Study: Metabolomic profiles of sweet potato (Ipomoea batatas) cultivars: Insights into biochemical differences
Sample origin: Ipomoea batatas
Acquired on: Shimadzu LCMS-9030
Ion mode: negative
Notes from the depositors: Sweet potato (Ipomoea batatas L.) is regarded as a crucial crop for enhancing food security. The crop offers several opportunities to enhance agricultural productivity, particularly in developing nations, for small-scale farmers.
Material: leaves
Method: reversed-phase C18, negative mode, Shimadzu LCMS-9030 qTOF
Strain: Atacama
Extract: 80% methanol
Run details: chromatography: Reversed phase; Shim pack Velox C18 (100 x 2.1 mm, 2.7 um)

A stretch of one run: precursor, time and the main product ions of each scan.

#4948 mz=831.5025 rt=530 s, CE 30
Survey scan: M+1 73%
major, over 15% at m/z 831.5026.
minor, up to 15% at m/z 733.5060.

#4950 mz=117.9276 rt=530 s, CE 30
major, over 15% at m/z 100.9246.

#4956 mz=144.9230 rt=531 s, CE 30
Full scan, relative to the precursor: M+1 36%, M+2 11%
major, over 15% at m/z 100.9328.

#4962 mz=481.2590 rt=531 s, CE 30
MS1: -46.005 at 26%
major, over 15% at m/z 245.0467.

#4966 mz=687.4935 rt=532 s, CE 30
major, over 15% at m/z 255.2341 256.2366 279.2333 280.2357 280.2639 281.2373.

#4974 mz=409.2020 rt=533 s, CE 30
major, over 15% at m/z 335.2383.
minor, up to 15% at m/z 353.2542 393.2810.

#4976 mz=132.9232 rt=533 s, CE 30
major, over 15% at m/z 115.9220.

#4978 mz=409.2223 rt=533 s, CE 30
major, over 15% at m/z 335.2385 409.2210.
minor, up to 15% at m/z 353.2508 393.2831.

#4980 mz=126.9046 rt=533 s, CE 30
major, over 15% at m/z 126.9061.

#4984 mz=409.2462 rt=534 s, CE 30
major, over 15% at m/z 335.2382.
minor, up to 15% at m/z 353.2507 393.2826.

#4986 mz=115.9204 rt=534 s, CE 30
major, over 15% at m/z 106.4988.

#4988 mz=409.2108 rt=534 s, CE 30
major, over 15% at m/z 335.2383 409.2122.
minor, up to 15% at m/z 353.2494 393.2818.

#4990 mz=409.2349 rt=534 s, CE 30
major, over 15% at m/z 335.2386.
minor, up to 15% at m/z 353.2489.

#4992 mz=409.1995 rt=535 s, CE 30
major, over 15% at m/z 335.2385.
minor, up to 15% at m/z 353.2476 393.2805.

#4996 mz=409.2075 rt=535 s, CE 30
major, over 15% at m/z 335.2386 353.2481 409.2114.
minor, up to 15% at m/z 393.2795.

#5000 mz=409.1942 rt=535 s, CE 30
major, over 15% at m/z 335.2382.
minor, up to 15% at m/z 353.2492 393.2828.

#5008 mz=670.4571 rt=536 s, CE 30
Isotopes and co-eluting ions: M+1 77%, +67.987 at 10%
major, over 15% at m/z 152.9950 255.2332 256.2372 277.2181 278.2201 624.5617.

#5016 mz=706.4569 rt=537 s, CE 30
major, over 15% at m/z 277.2161 278.2213.
minor, up to 15% at m/z 280.9545.

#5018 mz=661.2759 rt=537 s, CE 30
major, over 15% at m/z 152.9969.

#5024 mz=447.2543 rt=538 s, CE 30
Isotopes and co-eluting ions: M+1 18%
major, over 15% at m/z 279.2335.

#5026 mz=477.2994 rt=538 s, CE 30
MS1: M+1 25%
major, over 15% at m/z 309.2798.

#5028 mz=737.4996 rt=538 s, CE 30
major, over 15% at m/z 152.9955 278.2193 280.2342 737.4999.

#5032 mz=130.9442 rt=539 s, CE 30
major, over 15% at m/z 100.9320.

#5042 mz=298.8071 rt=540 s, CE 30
major, over 15% at m/z 126.9046.

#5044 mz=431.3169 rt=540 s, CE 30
major, over 15% at m/z 117.0345 152.9927 431.3122.

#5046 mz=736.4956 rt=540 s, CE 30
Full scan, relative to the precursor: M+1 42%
major, over 15% at m/z 152.9950 277.2180 279.2342 736.4971.

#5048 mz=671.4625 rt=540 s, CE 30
major, over 15% at m/z 152.9938 255.2327 391.2257 415.2251.

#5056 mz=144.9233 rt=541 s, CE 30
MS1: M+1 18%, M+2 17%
major, over 15% at m/z 100.9326.

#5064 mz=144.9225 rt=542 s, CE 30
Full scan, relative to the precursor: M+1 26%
major, over 15% at m/z 100.9318.

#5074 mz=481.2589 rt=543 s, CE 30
major, over 15% at m/z 152.9954.

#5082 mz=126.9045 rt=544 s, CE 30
major, over 15% at m/z 126.9037.

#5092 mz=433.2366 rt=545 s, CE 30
major, over 15% at m/z 152.9949.

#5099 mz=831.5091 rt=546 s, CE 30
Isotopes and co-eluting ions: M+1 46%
major, over 15% at m/z 257.0460 831.5004.

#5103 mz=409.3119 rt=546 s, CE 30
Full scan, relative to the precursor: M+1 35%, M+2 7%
major, over 15% at m/z 409.3120.
minor, up to 15% at m/z 335.2387.

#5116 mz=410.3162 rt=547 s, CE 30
major, over 15% at m/z 410.3148.

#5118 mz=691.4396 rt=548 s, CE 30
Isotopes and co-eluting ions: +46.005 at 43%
major, over 15% at m/z 152.9950 277.2148 413.2083 431.2269.
minor, up to 15% at m/z 338.9897.

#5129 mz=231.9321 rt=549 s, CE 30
major, over 15% at m/z 188.8938.

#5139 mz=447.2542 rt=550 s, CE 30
major, over 15% at m/z 279.2335.

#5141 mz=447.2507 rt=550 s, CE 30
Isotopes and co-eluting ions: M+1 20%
major, over 15% at m/z 279.2335.

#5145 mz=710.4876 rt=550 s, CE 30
major, over 15% at m/z 279.2337.

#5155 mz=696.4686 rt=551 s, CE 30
major, over 15% at m/z 152.9947 279.2327 280.2379.

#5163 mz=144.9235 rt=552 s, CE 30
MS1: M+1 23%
major, over 15% at m/z 100.9333.

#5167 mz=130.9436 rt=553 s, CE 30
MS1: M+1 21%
major, over 15% at m/z 100.9343.

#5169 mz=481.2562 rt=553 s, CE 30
major, over 15% at m/z 152.9951.

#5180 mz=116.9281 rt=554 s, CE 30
major, over 15% at m/z 100.9260.

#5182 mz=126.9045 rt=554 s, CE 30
major, over 15% at m/z 126.9049.

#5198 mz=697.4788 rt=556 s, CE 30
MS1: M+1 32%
major, over 15% at m/z 168.8510 279.2339 280.2376 415.2221 697.4761.

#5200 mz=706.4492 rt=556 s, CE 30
major, over 15% at m/z 218.2399 277.2194 278.2214.

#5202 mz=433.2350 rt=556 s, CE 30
major, over 15% at m/z 152.9939.

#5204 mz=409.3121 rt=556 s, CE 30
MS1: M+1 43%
major, over 15% at m/z 409.3116.
minor, up to 15% at m/z 409.2576.

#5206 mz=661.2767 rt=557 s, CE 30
major, over 15% at m/z 125.9162 171.0060 661.2800.

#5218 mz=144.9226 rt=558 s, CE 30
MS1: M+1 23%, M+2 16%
major, over 15% at m/z 100.9336.

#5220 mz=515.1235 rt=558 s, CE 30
major, over 15% at m/z 155.7729 191.0562.

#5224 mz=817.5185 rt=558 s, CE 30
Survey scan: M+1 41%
major, over 15% at m/z 817.5153.

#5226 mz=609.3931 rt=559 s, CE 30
major, over 15% at m/z 118.9901 246.2741.

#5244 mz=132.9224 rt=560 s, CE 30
major, over 15% at m/z 122.3310.

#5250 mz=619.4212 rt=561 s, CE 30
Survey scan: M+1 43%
major, over 15% at m/z 533.2103.

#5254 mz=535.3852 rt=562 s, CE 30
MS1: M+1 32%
major, over 15% at m/z 512.8469.

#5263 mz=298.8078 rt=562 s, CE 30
major, over 15% at m/z 126.9047.

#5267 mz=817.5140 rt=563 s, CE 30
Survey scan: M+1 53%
major, over 15% at m/z 817.5136.
